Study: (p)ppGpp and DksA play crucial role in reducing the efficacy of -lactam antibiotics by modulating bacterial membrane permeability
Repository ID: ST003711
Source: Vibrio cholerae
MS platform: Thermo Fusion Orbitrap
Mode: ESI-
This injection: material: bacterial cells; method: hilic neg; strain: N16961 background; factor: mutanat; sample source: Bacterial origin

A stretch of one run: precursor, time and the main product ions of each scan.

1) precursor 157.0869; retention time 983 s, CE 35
59.0135	100

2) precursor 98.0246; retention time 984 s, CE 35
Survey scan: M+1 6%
57.5036	84
75.9727	83
87.6403	100

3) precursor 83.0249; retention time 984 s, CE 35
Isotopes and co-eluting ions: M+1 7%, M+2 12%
53.2320	91
54.7235	97
60.4485	100
66.9264	87

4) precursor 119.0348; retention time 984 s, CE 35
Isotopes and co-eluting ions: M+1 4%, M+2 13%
59.0135	100

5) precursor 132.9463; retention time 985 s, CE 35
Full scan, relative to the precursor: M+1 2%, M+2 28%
57.2048	16
59.0136	100
90.2919	18
93.7092	17
95.9588	15

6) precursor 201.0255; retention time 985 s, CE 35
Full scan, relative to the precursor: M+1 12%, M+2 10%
59.0135	100
60.0338	8
96.0093	9
104.1044	7

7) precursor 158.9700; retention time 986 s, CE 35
59.0135	100
61.0176	5

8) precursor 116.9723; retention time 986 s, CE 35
59.0133	100
73.0290	60
95.0715	31
99.9252	57

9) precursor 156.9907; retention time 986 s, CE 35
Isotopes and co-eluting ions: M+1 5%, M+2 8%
59.0135	100

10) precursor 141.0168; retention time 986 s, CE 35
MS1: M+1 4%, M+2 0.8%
59.0135	100

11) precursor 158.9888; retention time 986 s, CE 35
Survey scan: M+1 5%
59.0135	100
61.0176	4

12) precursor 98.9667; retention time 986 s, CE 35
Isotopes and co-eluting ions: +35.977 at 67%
57.0523	26
59.0135	27
60.9926	100
61.3910	25
61.6722	23
64.4707	21
72.3665	29
82.5791	26

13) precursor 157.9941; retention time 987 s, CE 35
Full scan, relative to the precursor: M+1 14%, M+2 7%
59.0135	100
60.0168	27

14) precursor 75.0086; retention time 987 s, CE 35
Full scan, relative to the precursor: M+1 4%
51.6207	30
58.4666	32
60.3699	34
70.8603	31
72.3936	31
75.0082	100

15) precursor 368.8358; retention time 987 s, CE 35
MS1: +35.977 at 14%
52.0449	69
66.0399	69
76.9388	75
84.0789	83
132.9459	100
254.0630	86

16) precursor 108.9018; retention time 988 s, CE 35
52.4032	100
87.8790	92

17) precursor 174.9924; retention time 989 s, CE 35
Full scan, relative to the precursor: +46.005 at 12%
55.0172	17
59.0135	100
61.0478	14
101.0532	16

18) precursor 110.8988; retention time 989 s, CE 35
70.8822	92
74.0896	72
76.0996	81
80.0288	100

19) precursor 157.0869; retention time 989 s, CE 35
59.0135	100

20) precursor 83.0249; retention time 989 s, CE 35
51.8888	84
52.2665	74
56.6134	69
63.9358	100
69.2518	75
71.7216	72
74.1370	86
75.9770	83
80.1772	81

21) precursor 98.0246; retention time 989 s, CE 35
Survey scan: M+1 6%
55.4361	70
60.5014	100
60.9928	91
61.2982	92
61.6530	77

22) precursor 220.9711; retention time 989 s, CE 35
59.0134	100
107.9151	71
130.9540	45
145.1009	47

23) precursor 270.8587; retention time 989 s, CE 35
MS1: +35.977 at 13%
52.6759	28
55.3259	30
59.7287	33
67.5133	36
70.2962	29
71.8594	27
97.7443	36
116.9397	29
119.7717	29
130.8468	36
154.5197	39
163.0047	34
173.5441	100
196.6260	32
219.6190	33
225.4830	29
226.3813	27
241.7134	33

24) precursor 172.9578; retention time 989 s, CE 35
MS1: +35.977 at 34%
50.0072	58
76.0199	60
116.1408	65
127.8687	64
139.0832	65
153.0107	65
154.9469	100

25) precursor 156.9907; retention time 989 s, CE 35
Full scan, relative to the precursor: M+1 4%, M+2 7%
59.0135	100

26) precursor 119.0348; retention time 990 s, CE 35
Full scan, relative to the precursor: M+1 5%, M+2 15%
59.0135	100

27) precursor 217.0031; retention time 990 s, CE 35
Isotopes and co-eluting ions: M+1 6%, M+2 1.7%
59.0135	100
88.1243	5
156.0875	5
174.9919	20

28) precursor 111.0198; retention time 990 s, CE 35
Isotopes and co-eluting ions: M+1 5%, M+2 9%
54.0032	47
63.0487	45
65.9524	43
76.1039	42
111.0195	100

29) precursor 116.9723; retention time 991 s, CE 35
52.3678	40
53.2507	47
55.1979	44
59.0132	100
60.9018	36
61.5570	45
61.7129	43
69.8426	42
73.0291	79
80.6906	42

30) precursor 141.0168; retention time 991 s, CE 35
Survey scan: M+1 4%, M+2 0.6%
59.0135	100

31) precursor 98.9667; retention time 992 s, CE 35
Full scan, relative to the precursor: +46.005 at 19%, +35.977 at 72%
59.0133	34
60.9926	100
73.0465	27
86.0174	30

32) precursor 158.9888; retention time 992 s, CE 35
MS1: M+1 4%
59.0135	100
61.0177	4

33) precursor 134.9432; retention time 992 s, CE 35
57.9916	54
59.0135	100
68.9046	63
88.8657	58
99.9254	76

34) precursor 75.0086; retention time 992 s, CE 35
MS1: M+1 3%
52.1013	33
56.5886	31
58.1894	31
60.3755	30
62.8333	33
68.0226	33
72.4705	35
75.0082	100

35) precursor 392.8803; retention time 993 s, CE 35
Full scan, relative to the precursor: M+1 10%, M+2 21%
59.0134	100
64.9682	20
79.9805	21
156.9905	37
163.8009	22
170.8494	20

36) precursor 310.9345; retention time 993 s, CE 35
59.0134	100
76.9260	36
132.1217	28
149.9819	35

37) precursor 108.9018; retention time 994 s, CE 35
53.9219	66
55.3251	99
58.4753	68
61.3469	100
67.8171	91
71.3677	79
83.4035	78
85.1402	76

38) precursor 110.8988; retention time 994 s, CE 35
69.0874	86
75.0535	89
93.9058	100

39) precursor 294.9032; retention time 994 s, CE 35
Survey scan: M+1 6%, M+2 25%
59.0135	100
80.8807	13
85.8759	11
94.0396	11
107.9437	10
156.9906	16
199.0415	11
239.9687	11

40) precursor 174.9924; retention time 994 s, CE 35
51.1793	16
53.1946	16
53.2755	16
59.0135	100
85.1204	17
90.2182	16
100.9194	18
107.1577	14
109.2576	15

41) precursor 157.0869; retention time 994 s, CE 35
59.0135	100

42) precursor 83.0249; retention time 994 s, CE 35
58.6782	100
62.1588	98
72.4822	95

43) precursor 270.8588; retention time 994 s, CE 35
52.9968	60
59.0134	100
80.0226	65
122.0041	73
165.7985	60
175.9754	66
182.7816	59
254.1031	69
258.7459	62

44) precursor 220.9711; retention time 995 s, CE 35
59.0134	100
77.8705	39
144.0943	41
149.9983	57
219.2478	39

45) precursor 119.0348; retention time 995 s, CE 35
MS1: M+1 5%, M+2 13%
59.0135	100

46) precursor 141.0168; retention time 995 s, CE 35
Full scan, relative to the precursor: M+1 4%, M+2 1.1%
59.0135	100

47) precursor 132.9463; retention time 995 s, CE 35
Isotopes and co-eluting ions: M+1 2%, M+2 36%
56.4418	15
57.0740	14
58.6307	16
59.0135	100
69.4984	18
91.9440	18
120.7887	20

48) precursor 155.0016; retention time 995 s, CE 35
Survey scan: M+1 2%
59.0135	100

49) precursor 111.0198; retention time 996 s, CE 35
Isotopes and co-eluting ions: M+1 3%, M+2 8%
76.6581	41
79.7794	47
83.8131	44
89.1426	45
111.0195	100

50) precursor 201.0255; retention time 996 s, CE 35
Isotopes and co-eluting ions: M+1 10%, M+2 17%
51.7284	7
53.2934	7
59.0135	100
59.1495	6
73.0131	7
83.6116	7
109.0928	6
118.3717	6

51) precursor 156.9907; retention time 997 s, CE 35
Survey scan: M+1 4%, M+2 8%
59.0135	100

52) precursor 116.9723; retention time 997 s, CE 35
50.1901	33
56.2425	40
57.1475	37
59.0134	100
60.3604	32
62.8878	33
63.4056	34
73.0290	66
96.7133	32

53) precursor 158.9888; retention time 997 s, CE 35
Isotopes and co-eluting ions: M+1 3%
59.0135	100
61.0177	3

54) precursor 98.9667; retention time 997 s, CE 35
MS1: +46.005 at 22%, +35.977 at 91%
53.0928	23
55.3110	20
55.5880	26
58.3030	24
59.0134	32
60.2508	23
60.9926	100
78.8630	24
83.2787	25
87.4709	22

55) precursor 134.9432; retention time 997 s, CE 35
59.0134	100
64.9521	67
69.0629	61
99.9253	64

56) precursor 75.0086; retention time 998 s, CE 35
70.1565	34
72.5552	31
73.3595	31
75.0083	100

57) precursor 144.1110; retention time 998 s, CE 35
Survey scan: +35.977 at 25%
60.0168	79
61.9879	100
72.0136	57
86.9116	57
93.1114	62

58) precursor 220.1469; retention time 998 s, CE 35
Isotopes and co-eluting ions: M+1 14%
54.6034	26
59.0134	37
60.0925	26
60.7761	30
69.1834	24
76.2524	26
83.6485	28
87.2583	26
91.8282	27
91.8316	30
106.7494	27
132.4080	27
142.3886	30
220.1465	100

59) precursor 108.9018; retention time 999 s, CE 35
52.7202	100
52.7646	88
53.0192	85
59.4703	97
63.1366	91
73.2369	89

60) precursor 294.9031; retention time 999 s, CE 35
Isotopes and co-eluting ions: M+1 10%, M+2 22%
59.0135	100
73.0234	11
75.0566	9
85.8934	9
156.9896	12
252.8021	11

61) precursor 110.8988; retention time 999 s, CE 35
53.2672	85
57.9221	100
58.7661	93
75.0353	92
83.6824	96

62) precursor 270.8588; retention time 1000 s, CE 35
153.0960	96
153.8652	95
262.7329	100

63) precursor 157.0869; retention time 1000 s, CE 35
59.0135	100

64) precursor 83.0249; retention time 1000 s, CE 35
51.1570	94
51.3285	88
60.4563	100
70.5101	80
83.0245	82

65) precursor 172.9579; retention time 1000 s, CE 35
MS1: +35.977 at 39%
54.5354	56
58.3799	44
60.4380	44
71.7041	52
75.8459	47
76.1304	46
153.3680	45
154.9469	100

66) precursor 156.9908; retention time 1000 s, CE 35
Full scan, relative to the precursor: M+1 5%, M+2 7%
59.0135	100

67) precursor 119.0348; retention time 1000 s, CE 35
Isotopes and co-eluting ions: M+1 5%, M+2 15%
59.0135	100

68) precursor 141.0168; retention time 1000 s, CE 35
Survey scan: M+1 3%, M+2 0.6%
59.0135	100

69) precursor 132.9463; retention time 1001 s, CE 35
51.5305	16
52.1154	16
59.0134	100
60.0213	15
60.1852	18
64.0082	14
64.4463	13
66.6120	15
77.2641	17
91.7758	15
93.4061	14
108.7699	17
119.2796	14

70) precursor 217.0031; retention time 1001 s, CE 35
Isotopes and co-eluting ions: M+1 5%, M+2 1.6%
59.0135	100
70.0114	5
132.8434	5
174.9922	24
217.0038	6

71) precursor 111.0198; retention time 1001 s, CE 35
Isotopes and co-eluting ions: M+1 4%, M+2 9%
51.3256	58
52.8191	56
53.1217	54
55.8719	60
88.6533	56
111.0194	100

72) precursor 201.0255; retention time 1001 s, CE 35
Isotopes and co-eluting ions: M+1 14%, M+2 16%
52.2867	7
56.4123	7
59.0135	100
73.6565	7
75.1534	7
84.8734	8
178.3197	7
183.4789	8

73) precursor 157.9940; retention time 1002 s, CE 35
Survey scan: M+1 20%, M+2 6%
59.0135	100
60.0168	29

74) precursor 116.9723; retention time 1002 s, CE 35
55.2327	25
59.0134	100
61.4967	25
62.8460	25
72.1613	39
72.7392	30
73.0290	34
74.2947	25
84.8387	26
99.6062	27
